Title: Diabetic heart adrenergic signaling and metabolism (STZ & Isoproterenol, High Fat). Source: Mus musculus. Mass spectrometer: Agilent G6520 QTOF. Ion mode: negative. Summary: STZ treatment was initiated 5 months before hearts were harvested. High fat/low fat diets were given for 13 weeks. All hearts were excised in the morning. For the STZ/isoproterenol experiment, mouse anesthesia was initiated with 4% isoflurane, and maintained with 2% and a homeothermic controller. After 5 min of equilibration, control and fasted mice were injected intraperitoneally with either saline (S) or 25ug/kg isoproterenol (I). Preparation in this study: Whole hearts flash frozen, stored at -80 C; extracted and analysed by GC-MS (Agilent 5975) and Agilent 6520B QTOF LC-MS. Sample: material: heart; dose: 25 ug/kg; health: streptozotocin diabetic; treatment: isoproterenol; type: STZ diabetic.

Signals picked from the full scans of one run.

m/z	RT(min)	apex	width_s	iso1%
769.484	4.92	2.5e3	29	-
201.140	4.92	1.2e3	9	-
534.468	4.92	1.1e3	46	-
527.296	4.92	9.5e2	21	-
269.122	4.93	1.2e3	25	-
657.554	4.93	8.7e2	21	-
229.072	4.93	8.3e2	20	-
938.961	4.93	8.2e2	74	-
635.186	4.93	8.2e2	53	-
145.993	4.95	2.4e3	42	-
570.444	4.95	1.6e3	35	-
381.110	4.95	9.7e2	37	-
237.137	4.97	3.6e3	16	21
185.144	4.97	2.8e3	21	19
201.135	4.97	1.2e3	10	-
309.158	4.98	2.9e3	5	-
239.067	4.98	2.0e3	10	-
283.020	4.98	1.6e3	19	-
796.500	4.98	8.5e2	21	49
683.568	4.98	8.5e2	49	-
646.585	4.98	8.2e2	54	-
236.093	5.00	2.0e3	16	-
331.247	5.00	1.6e3	17	-
168.010	5.00	1.2e3	47	-
848.561	5.00	9.7e2	21	-
937.974	5.00	8.2e2	59	-
271.215	5.02	2.5e3	20	20
220.136	5.02	1.9e3	13	-
269.216	5.02	1.3e3	20	-
452.120	5.02	1.0e3	57	-
271.094	5.02	8.9e2	9	-
364.216	5.03	3.5e3	62	-
268.154	5.05	1.2e3	9	-
168.999	5.07	2.6e3	42	-
899.464	5.07	1.3e3	47	-
147.988	5.07	1.0e3	51	-
282.071	5.08	4.3e3	33	-
228.070	5.08	4.2e3	38	-
173.978	5.08	2.6e3	16	-
378.074	5.08	1.8e3	122	-
98.001	5.08	1.6e3	31	-
1051.030	5.08	1.6e3	64	-
264.045	5.08	1.5e3	32	-
359.119	5.08	1.0e3	20	-
311.117	5.08	7.9e2	12	-
994.553	5.10	1.4e3	50	-
126.013	5.10	1.2e3	48	-
834.493	5.10	8.5e2	17	-
226.955	5.10	8.1e2	22	-
203.984	5.12	1.2e3	31	-
436.147	5.13	2.6e3	55	20
838.528	5.13	8.1e2	25	-
89.037	5.15	2.5e3	57	-
898.461	5.15	2.0e3	59	-
170.002	5.15	1.4e3	62	-
917.638	5.15	1.3e3	49	-
995.551	5.15	1.2e3	36	-
311.208	5.17	2.4e3	28	-
212.058	5.17	1.6e3	24	-
287.149	5.17	1.2e3	11	-
750.504	5.17	8.3e2	11	-
353.327	5.18	2.5e3	35	29
241.081	5.20	1.4e3	49	-
284.103	5.22	4.3e3	69	-
900.463	5.22	2.0e3	59	46
285.091	5.23	2.2e3	20	-
301.078	5.23	1.2e3	42	-
501.279	5.23	1.2e3	24	-
1088.637	5.23	1.2e3	25	67
938.601	5.25	2.2e3	53	-
838.518	5.25	9.8e2	19	-
442.120	5.25	8.8e2	29	-
150.032	5.27	1.4e3	37	-
184.130	5.27	1.1e3	10	-
642.537	5.27	9.6e2	11	-
993.550	5.28	2.2e3	57	-
499.265	5.28	1.5e3	20	39
239.985	5.28	1.0e3	13	-
147.988	5.28	9.3e2	15	-
185.112	5.30	1.3e3	13	-
209.105	5.30	9.2e2	10	-
169.113	5.32	1.7e3	23	-
173.110	5.32	1.3e3	3	-
251.188	5.32	1.1e3	9	-
436.079	5.32	1.0e3	7	-
221.061	5.32	9.6e2	10	-
465.134	5.32	8.4e2	10	-
227.183	5.33	1.5e3	7	-
149.038	5.33	1.3e3	35	-
330.241	5.33	9.4e2	10	-
97.022	5.35	1.6e3	62	-
995.555	5.35	1.0e3	28	-
832.599	5.37	2.2e3	40	-
474.171	5.37	1.0e3	28	-
455.105	5.37	9.3e2	24	-
241.198	5.38	1.3e3	12	-
773.504	5.40	1.8e3	58	-
473.163	5.40	1.6e3	53	-
496.141	5.40	1.3e3	23	-
771.490	5.42	3.0e3	61	53
212.053	5.42	1.9e3	22	-
301.081	5.42	1.1e3	7	-
750.504	5.42	1.0e3	16	-
1088.640	5.42	9.7e2	22	-
343.105	5.42	8.9e2	7	-
869.532	5.43	1.3e3	9	-
283.018	5.43	1.2e3	18	-
326.019	5.43	9.1e2	10	-
315.238	5.45	1.7e3	30	-
806.515	5.45	8.8e2	18	-
177.031	5.46	1.1e3	42	-
211.122	5.48	2.3e3	22	-
130.156	5.48	1.0e3	15	-
961.607	5.50	2.0e3	44	55
833.600	5.50	1.2e3	41	-
802.541	5.50	8.6e2	20	-
436.082	5.51	1.7e3	24	-
108.014	5.53	2.4e3	35	-
341.073	5.53	1.4e3	14	-
115.058	5.53	1.2e3	14	-
1131.562	5.53	9.1e2	44	-
810.480	5.53	8.2e2	25	-
145.993	5.55	1.8e3	15	-
364.213	5.56	1.7e3	8	-
937.971	5.56	1.2e3	60	-
289.042	5.56	1.2e3	11	-
738.512	5.56	1.1e3	71	-
535.134	5.58	2.8e3	31	25
1130.557	5.58	1.2e3	44	-
115.061	5.58	1.2e3	17	-
340.992	5.58	1.1e3	46	-
421.110	5.60	1.8e3	32	-
120.030	5.60	9.3e2	13	-
203.983	5.60	8.6e2	10	-
749.427	5.60	8.3e2	14	-
173.108	5.61	3.6e3	24	-
557.115	5.61	2.2e3	33	-
212.054	5.61	1.4e3	6	-
473.167	5.63	1.0e3	5	-
1159.955	5.63	1.0e3	233	-
241.187	5.63	8.8e2	13	-
135.126	5.63	8.7e2	44	-
687.520	5.63	8.6e2	62	-
938.958	5.63	8.3e2	14	-
313.224	5.65	3.6e3	27	-
429.164	5.65	2.9e3	36	-
292.157	5.65	2.5e3	34	-
1110.578	5.65	9.3e2	36	-
706.610	5.65	8.0e2	30	-
543.121	5.66	1.3e3	22	-
718.215	5.66	1.0e3	28	-
349.105	5.66	9.4e2	12	-
488.117	5.70	1.4e3	33	-
777.488	5.70	9.9e2	10	-
1109.581	5.70	9.6e2	39	-
208.058	5.70	9.3e2	21	-
279.364	5.70	8.4e2	7	-
464.137	5.71	3.9e3	33	40
959.942	5.71	1.3e3	205	-
581.208	5.71	1.2e3	35	-
168.009	5.71	1.2e3	16	-
287.143	5.71	1.1e3	8	-
1075.604	5.71	8.9e2	38	-
331.249	5.71	8.7e2	17	-
772.492	5.73	1.6e3	27	-
327.015	5.75	2.8e3	47	-
168.054	5.75	8.9e2	12	-
696.232	5.75	8.6e2	27	-
837.518	5.76	4.2e3	46	-
285.087	5.76	2.4e3	40	-
1108.578	5.76	1.4e3	39	-
421.211	5.76	1.1e3	15	-
1001.604	5.78	1.2e3	55	-
857.334	5.78	9.8e2	27	-
870.533	5.78	8.2e2	20	-
486.119	5.80	3.9e3	31	23
761.551	5.80	3.5e3	61	-
391.270	5.80	9.5e2	48	-
208.061	5.80	9.3e2	11	-
609.167	5.80	9.3e2	36	-
289.043	5.81	2.4e3	30	-
180.049	5.81	2.0e3	60	-
737.509	5.81	2.0e3	89	-
616.449	5.81	1.3e3	53	-
749.416	5.81	1.1e3	51	-
326.021	5.83	1.1e3	32	-
490.228	5.83	1.0e3	42	-
203.986	5.83	9.7e2	23	-
846.591	5.85	2.7e3	89	58
488.230	5.85	2.0e3	49	-
647.218	5.85	1.8e3	27	40
222.083	5.85	1.7e3	20	-
834.501	5.85	1.6e3	38	64
822.545	5.85	1.6e3	76	-
429.355	5.85	1.4e3	30	39
253.204	5.85	1.3e3	48	-
254.063	5.85	1.2e3	39	-
810.479	5.85	1.2e3	56	-
803.530	5.85	8.9e2	31	-
625.237	5.86	1.7e3	26	-
154.938	5.86	8.8e2	36	-
751.434	5.88	3.1e3	45	47
171.128	5.88	1.1e3	16	-
762.554	5.90	1.9e3	50	-
769.511	5.90	1.3e3	39	37
450.141	5.90	9.0e2	14	-
901.499	5.90	8.5e2	39	-
921.598	5.90	8.0e2	44	-
719.440	5.91	3.9e3	43	56
763.539	5.91	1.6e3	70	59
271.088	5.91	1.5e3	146	-
1121.984	5.93	9.2e2	304	-
216.027	5.93	8.0e2	11	-
239.065	5.95	3.1e3	70	-
777.475	5.95	1.1e3	16	-
826.518	5.95	9.7e2	15	-
465.138	5.96	1.3e3	11	-
862.511	5.96	8.8e2	15	-
367.342	5.98	3.8e3	51	33
101.018	5.98	1.9e3	52	-
716.497	5.98	1.3e3	190	-
900.485	5.98	1.2e3	48	-
161.036	6.00	1.8e3	68	-
838.521	6.00	1.6e3	63	-
845.522	6.00	8.2e2	9	-
262.117	6.01	1.2e3	38	-
739.510	6.01	1.0e3	81	-
197.069	6.01	8.9e2	22	-
892.549	6.03	3.1e3	51	-
906.555	6.03	2.5e3	32	70
198.061	6.03	2.4e3	68	-
882.494	6.03	1.1e3	28	-
658.549	6.03	8.7e2	30	-
160.089	6.06	2.1e3	47	-
823.539	6.06	1.3e3	17	-
204.029	6.09	9.3e2	26	-
57.031	6.09	8.5e2	50	-
894.570	6.11	3.2e3	31	44
311.209	6.11	2.7e3	27	22
760.470	6.11	1.7e3	54	-
256.076	6.11	1.1e3	24	-
403.339	6.14	9.0e2	41	-
465.144	6.16	1.1e3	30	-
680.592	6.18	1.2e3	122	-
247.030	6.21	8.7e2	19	-
407.143	6.23	1.5e3	9	-
919.590	6.23	1.1e3	51	-
143.099	6.24	4.3e3	22	18
159.093	6.24	2.4e3	19	-
282.238	6.24	2.1e3	97	-
249.133	6.26	3.5e3	45	-
465.133	6.26	9.1e2	14	-
110.969	6.28	2.2e3	18	-
777.495	6.28	1.1e3	11	-
862.514	6.28	8.2e2	17	-
823.523	6.29	2.0e3	43	-
538.169	6.29	1.4e3	60	-
239.061	6.29	1.4e3	10	-
185.109	6.31	1.0e3	27	-
309.266	6.31	9.2e2	10	-
359.102	6.31	9.0e2	18	-
658.549	6.31	8.5e2	26	-
642.532	6.33	1.3e3	147	-
318.083	6.33	9.7e2	26	-
908.542	6.33	8.1e2	15	-
137.017	6.34	9.3e2	5	-
221.104	6.38	8.4e2	10	-
343.109	6.39	1.3e3	55	-
158.975	6.39	8.0e2	41	-
221.062	6.41	1.3e3	7	-
807.527	6.41	8.8e2	6	-
211.076	6.43	2.6e3	40	-
845.521	6.43	1.7e3	18	-
777.504	6.43	1.2e3	9	-
208.058	6.43	9.8e2	45	-
185.105	6.43	8.9e2	6	-
173.088	6.44	3.5e3	18	-
722.462	6.44	1.8e3	43	-
221.059	6.44	1.3e3	32	-
268.063	6.44	1.2e3	5	-
256.079	6.44	1.1e3	14	-
876.529	6.44	1.1e3	9	-
870.562	6.46	2.3e3	49	-
146.015	6.46	8.3e2	13	-
780.522	6.48	2.4e3	49	56
243.036	6.48	1.8e3	26	-
751.475	6.48	8.9e2	4	-
289.047	6.48	8.8e2	25	-
328.222	6.48	8.5e2	75	-
379.071	6.49	4.4e3	126	17
759.486	6.49	1.2e3	50	-
127.043	6.49	8.8e2	39	-
806.523	6.51	1.4e3	93	-
695.440	6.51	1.3e3	53	52
640.520	6.51	9.1e2	38	-
658.554	6.51	8.9e2	5	-
1009.009	6.51	8.7e2	45	-
907.513	6.53	9.7e2	10	-
735.439	6.53	8.5e2	49	-
599.210	6.54	2.0e3	40	51
94.919	6.54	9.1e2	41	-
170.032	6.54	8.3e2	16	-
760.479	6.56	1.2e3	31	-
443.112	6.56	1.0e3	46	-
721.459	6.58	3.1e3	52	-
137.016	6.58	3.0e3	16	-
777.517	6.58	9.4e2	5	-
762.524	6.59	9.1e2	9	-
201.104	6.59	8.0e2	13	-
697.441	6.61	1.3e3	23	-
92.922	6.61	1.0e3	76	-
877.567	6.63	2.1e3	52	-
208.052	6.63	1.0e3	14	-
729.461	6.63	9.6e2	50	-
753.439	6.63	8.4e2	21	-
812.509	6.64	2.1e3	54	53
838.520	6.66	1.1e3	31	58
907.508	6.66	1.1e3	27	-
751.498	6.66	9.6e2	13	-
359.103	6.66	8.5e2	20	-
247.032	6.68	1.1e3	27	-
730.460	6.68	1.0e3	8	-
309.207	6.69	1.3e3	34	-
810.498	6.69	9.6e2	43	-
881.492	6.71	4.1e3	50	-
171.094	6.71	3.9e3	25	-
285.086	6.72	2.6e3	118	-
318.080	6.72	1.3e3	11	-
138.015	6.74	1.5e3	33	-
777.529	6.74	1.4e3	8	-
884.496	6.76	9.8e2	17	-
882.497	6.77	2.7e3	47	-
875.562	6.77	1.3e3	18	-
329.233	6.77	1.1e3	42	-
846.582	6.81	2.9e3	102	-
827.523	6.82	2.9e3	88	-
247.029	6.82	9.0e2	12	-
465.123	6.82	8.6e2	6	-
874.560	6.84	2.7e3	36	-
871.569	6.84	1.0e3	42	-
256.084	6.87	9.5e2	8	-
991.920	6.87	9.2e2	271	-
876.549	6.89	1.8e3	34	-
882.504	6.89	1.8e3	29	-
309.209	6.89	1.4e3	70	-
645.279	6.91	1.8e3	33	-
294.056	6.91	1.1e3	62	-
163.032	6.91	8.9e2	28	-
763.492	6.94	1.4e3	37	-
751.494	6.94	9.3e2	26	56
853.546	6.96	2.4e3	73	-
129.084	6.97	1.4e3	17	-
270.195	6.97	1.1e3	17	-
875.574	6.97	1.0e3	26	-
341.156	6.97	8.6e2	29	-
292.059	6.99	3.1e3	73	14
879.567	7.02	1.9e3	58	-
120.031	7.02	1.2e3	46	-
465.140	7.04	1.0e3	17	-
887.587	7.04	9.3e2	42	-
164.063	7.04	8.2e2	14	-
795.505	7.06	2.8e3	71	-
170.997	7.06	2.4e3	74	-
730.457	7.06	1.1e3	32	-
171.127	7.06	8.4e2	9	-
643.265	7.07	3.7e3	31	34
829.520	7.07	1.2e3	38	-
253.203	7.07	1.0e3	52	-
671.442	7.09	1.5e3	52	47
359.104	7.09	1.0e3	44	-
756.524	7.11	2.4e3	62	-
284.254	7.11	1.0e3	45	-
479.158	7.11	1.0e3	78	-
814.518	7.11	9.4e2	55	60
391.271	7.11	9.1e2	26	-
316.102	7.12	2.2e3	58	-
744.502	7.12	1.0e3	50	-
146.015	7.12	9.4e2	7	-
726.479	7.12	8.6e2	19	-
197.014	7.12	8.5e2	16	-
209.997	7.14	3.9e3	19	11
181.060	7.14	3.1e3	46	-
855.523	7.14	1.4e3	57	-
711.915	7.14	8.7e2	183	-
761.518	7.14	8.5e2	5	-
697.457	7.16	3.4e3	65	64
878.562	7.16	3.2e3	62	-
796.512	7.16	1.0e3	88	-
171.124	7.17	8.4e2	20	-
828.525	7.19	2.3e3	98	-
202.038	7.19	2.1e3	47	-
825.542	7.19	2.0e3	55	-
163.030	7.19	1.2e3	5	-
208.058	7.19	9.6e2	12	-
240.008	7.19	8.9e2	12	-
107.043	7.19	8.1e2	15	-
238.014	7.21	2.3e3	49	-
757.523	7.21	1.4e3	68	-
750.507	7.22	2.9e3	93	-
316.104	7.22	1.9e3	21	-
